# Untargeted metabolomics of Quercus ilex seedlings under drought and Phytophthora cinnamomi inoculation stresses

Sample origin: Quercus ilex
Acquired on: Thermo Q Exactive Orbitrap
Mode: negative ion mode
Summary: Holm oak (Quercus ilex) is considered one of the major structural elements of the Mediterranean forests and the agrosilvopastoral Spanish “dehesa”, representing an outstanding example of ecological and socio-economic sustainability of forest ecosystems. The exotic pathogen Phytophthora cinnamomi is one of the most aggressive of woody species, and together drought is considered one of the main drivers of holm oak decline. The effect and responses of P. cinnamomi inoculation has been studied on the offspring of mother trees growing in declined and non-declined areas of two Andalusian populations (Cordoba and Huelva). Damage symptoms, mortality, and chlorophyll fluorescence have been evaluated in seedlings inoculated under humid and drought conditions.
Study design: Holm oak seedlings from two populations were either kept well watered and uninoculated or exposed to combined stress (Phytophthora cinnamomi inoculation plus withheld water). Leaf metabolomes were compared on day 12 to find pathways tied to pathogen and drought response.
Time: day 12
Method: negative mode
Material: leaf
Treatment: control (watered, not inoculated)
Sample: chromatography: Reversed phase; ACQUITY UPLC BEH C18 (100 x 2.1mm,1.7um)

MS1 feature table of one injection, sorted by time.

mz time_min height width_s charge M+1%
779.3302 9.15 9.5e5 3 1 49
78.9589 9.16 1.9e6 5 - -
485.1897 9.16 9.0e5 3 1 23
417.2022 9.16 2.5e6 3 1 22
131.9441 9.16 1.9e6 5 - -
144.9232 9.18 2.7e6 3 - -
78.9589 9.19 2.0e6 3 - -
112.9816 9.21 3.5e6 8 - -
831.3757 9.21 1.5e6 3 1 48
747.3713 9.21 1.2e6 3 1 37
77.2695 9.21 8.8e5 3 - -
781.3467 9.22 2.7e6 3 1 50
825.4636 9.23 2.5e6 3 1 45
89.0243 9.23 1.2e6 2 - -
239.0671 9.23 1.5e6 3 1 11
575.3064 9.23 9.6e5 3 1 35
184.9157 9.25 1.2e6 175 - -
89.0243 9.25 1.4e6 2 - -
233.1544 9.26 2.7e6 3 1 16
115.9205 9.28 5.8e6 11 - -
91.0036 9.28 4.0e6 38 1 3
102.9567 9.28 1.4e6 24 - -
360.2752 9.28 7.9e5 3 1 24
144.9232 9.28 3.5e6 8 - -
131.9441 9.29 1.9e6 4 - -
561.2911 9.29 1.8e6 12 1 34
99.9256 9.29 1.3e6 16 - -
341.2692 9.30 2.0e6 4 - -
78.9589 9.31 2.0e6 5 - -
269.1310 9.32 4.8e6 3 1 15
131.9441 9.34 1.8e6 4 - -
110.9757 9.35 6.0e6 36 - -
115.9205 9.35 5.6e6 2 - -
387.2860 9.35 1.3e6 3 1 23
248.0797 9.35 1.2e6 115 - -
533.3481 9.38 1.4e6 3 1 38
487.3424 9.38 1.3e6 2 1 37
115.9205 9.38 5.7e6 4 - -
78.9589 9.39 1.8e6 2 - -
131.9441 9.41 1.9e6 3 - -
893.4511 9.41 1.6e6 3 1 55
825.4637 9.42 5.0e6 3 1 48
78.9589 9.43 2.0e6 2 - -
283.1371 9.44 1.8e6 6 1 18
360.2752 9.44 9.3e5 3 1 25
102.9567 9.44 1.4e6 6 - -
89.0243 9.44 1.3e6 3 - -
98.9390 9.44 1.3e6 12 - -
144.9232 9.45 3.3e6 6 - -
112.9812 9.48 3.2e6 4 - -
99.9256 9.51 1.2e6 12 - -
198.9315 9.51 1.0e6 183 - -
115.9205 9.52 5.8e6 2 - -
78.9591 9.54 1.7e6 3 - -
497.3483 9.54 8.8e5 2 1 25
78.9589 9.56 2.0e6 2 - -
102.9567 9.56 1.4e6 12 - -
144.9233 9.57 3.3e6 12 - -
89.0243 9.57 1.2e6 16 - -
422.3273 9.59 2.5e6 3 1 30
131.9441 9.60 2.0e6 2 - -
313.2382 9.61 1.9e6 3 1 18
221.1544 9.62 2.4e6 2 1 13
78.9590 9.63 1.9e6 1 - -
162.0195 9.63 7.7e5 41 - -
78.9589 9.64 1.9e6 5 - -
115.9205 9.67 6.3e6 10 - -
291.1964 9.67 9.3e5 4 1 23
269.1310 9.68 1.1e6 3 1 16
91.0036 9.69 3.2e6 1 - -
131.9442 9.69 2.1e6 6 - -
99.9256 9.69 1.2e6 6 - -
361.1993 9.71 4.7e6 3 1 21
429.1867 9.71 1.8e6 3 1 21
91.0036 9.72 3.5e6 7 - -
78.9589 9.72 2.0e6 4 - -
89.0243 9.75 1.2e6 7 - -
99.9256 9.75 1.2e6 3 - -
131.9442 9.77 2.1e6 4 - -
99.9256 9.78 1.2e6 10 - -
116.9208 9.78 8.5e5 178 - -
115.9205 9.79 6.3e6 1 - -
669.3488 9.79 4.1e6 4 1 42
131.9441 9.79 2.1e6 2 - -
98.9390 9.79 1.4e6 32 - -
250.1446 9.79 6.7e6 2 1 14
101.9336 9.79 4.5e6 209 - -
737.3361 9.79 1.1e6 4 1 39
144.9233 9.80 3.1e6 7 - -
115.9205 9.81 6.3e6 2 - -
315.2536 9.81 9.2e5 2 - -
78.9589 9.83 2.0e6 4 - -
91.0036 9.85 3.4e6 5 - -
78.9589 9.86 1.9e6 5 - -
365.1399 9.86 1.1e6 6 - -
115.9205 9.87 6.1e6 4 - -
271.2277 9.89 7.7e5 3 1 16
131.9442 9.90 2.2e6 4 - -
144.9233 9.91 3.1e6 8 - -
102.9567 9.91 1.6e6 10 - -
